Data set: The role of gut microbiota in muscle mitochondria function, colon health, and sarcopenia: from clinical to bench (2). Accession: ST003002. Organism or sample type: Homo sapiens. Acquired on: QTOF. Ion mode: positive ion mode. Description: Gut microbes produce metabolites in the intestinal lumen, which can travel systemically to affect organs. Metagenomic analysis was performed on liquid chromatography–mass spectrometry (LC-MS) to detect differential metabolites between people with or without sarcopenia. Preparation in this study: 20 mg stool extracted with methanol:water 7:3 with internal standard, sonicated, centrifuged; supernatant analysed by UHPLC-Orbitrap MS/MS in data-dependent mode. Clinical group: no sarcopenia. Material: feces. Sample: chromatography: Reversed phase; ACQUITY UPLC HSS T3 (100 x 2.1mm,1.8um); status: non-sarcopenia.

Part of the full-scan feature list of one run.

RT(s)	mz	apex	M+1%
631	384.311	2.8e2	-
632	707.489	2.6e2	-
632	480.368	9.2e2	45
632	663.461	5.2e2	-
632	357.279	4.4e2	-
632	372.310	4.0e2	-
633	485.323	1.4e3	33
633	393.240	3.8e2	-
634	427.303	4.9e2	-
634	599.462	2.9e2	-
635	597.448	6.1e2	-
635	469.328	3.0e2	-
635	702.535	8.3e2	39
636	313.273	1.3e3	-
636	467.327	5.1e2	-
636	81.070	4.5e2	-
636	277.216	9.1e2	-
636	381.299	6.5e2	-
636	374.303	5.1e2	-
636	95.086	4.0e2	-
637	352.321	6.8e2	-
637	279.232	3.5e2	-
638	619.437	6.6e2	-
638	423.362	5.3e2	-
638	576.415	3.2e2	-
638	424.363	4.9e2	-
639	348.287	8.3e2	-
639	107.967	4.2e2	-
639	484.340	3.1e2	-
640	575.412	8.5e2	-
640	462.358	5.0e2	-
640	532.390	3.6e2	-
640	94.041	3.1e2	-
640	130.159	4.2e2	-
641	295.263	8.4e2	-
642	531.386	1.2e3	-
642	195.123	6.1e2	-
642	377.326	5.7e2	-
642	397.295	3.7e2	-
642	327.202	3.4e2	-
643	484.410	2.5e2	-
644	560.368	7.7e2	50
644	429.330	3.4e2	-
645	428.374	1.1e3	-
645	450.355	4.2e2	-
645	283.174	4.0e2	-
645	429.374	5.5e2	-
645	239.149	5.0e2	-
645	151.096	4.8e2	-
646	660.292	4.8e2	-
646	89.060	3.8e2	-
647	367.284	6.3e2	-
647	429.334	3.2e2	-
648	185.115	9.7e2	-
648	350.326	7.3e2	-
648	355.281	6.9e2	-
649	459.347	3.6e2	-
649	556.441	3.6e2	-
650	87.044	7.0e2	-
650	158.963	3.6e2	-
651	94.041	3.8e2	-
651	663.455	3.4e2	-
651	328.285	4.7e2	-
652	689.520	6.6e2	-
653	600.416	8.0e2	-
653	711.501	3.9e2	-
653	670.467	3.7e2	-
653	575.465	3.6e2	-
655	107.967	3.6e2	-
655	205.143	3.2e2	-
655	239.148	2.4e2	-
656	548.300	9.3e2	-
658	542.382	6.7e2	-
658	130.159	4.3e2	-
659	654.331	8.7e2	-
659	429.325	5.9e2	-
659	637.304	4.4e2	-
659	663.454	3.4e2	-
659	354.299	3.1e2	-
660	575.466	3.9e2	-
661	617.473	3.2e2	-
662	597.448	7.2e2	-
662	575.414	3.0e2	-
663	339.289	9.0e2	-
664	357.300	1.2e3	-
664	655.490	3.0e2	-
665	599.462	3.3e2	-
665	469.329	4.0e2	-
666	499.340	4.3e2	-
667	628.498	1.2e3	32
667	459.346	4.4e2	-
667	438.378	8.0e2	-
667	315.289	7.4e2	-
667	716.550	3.5e2	-
667	512.415	3.2e2	-
668	364.343	9.0e2	-
668	429.333	3.2e2	-
668	584.472	1.4e3	40
668	482.405	8.5e2	-
668	394.351	4.6e2	-
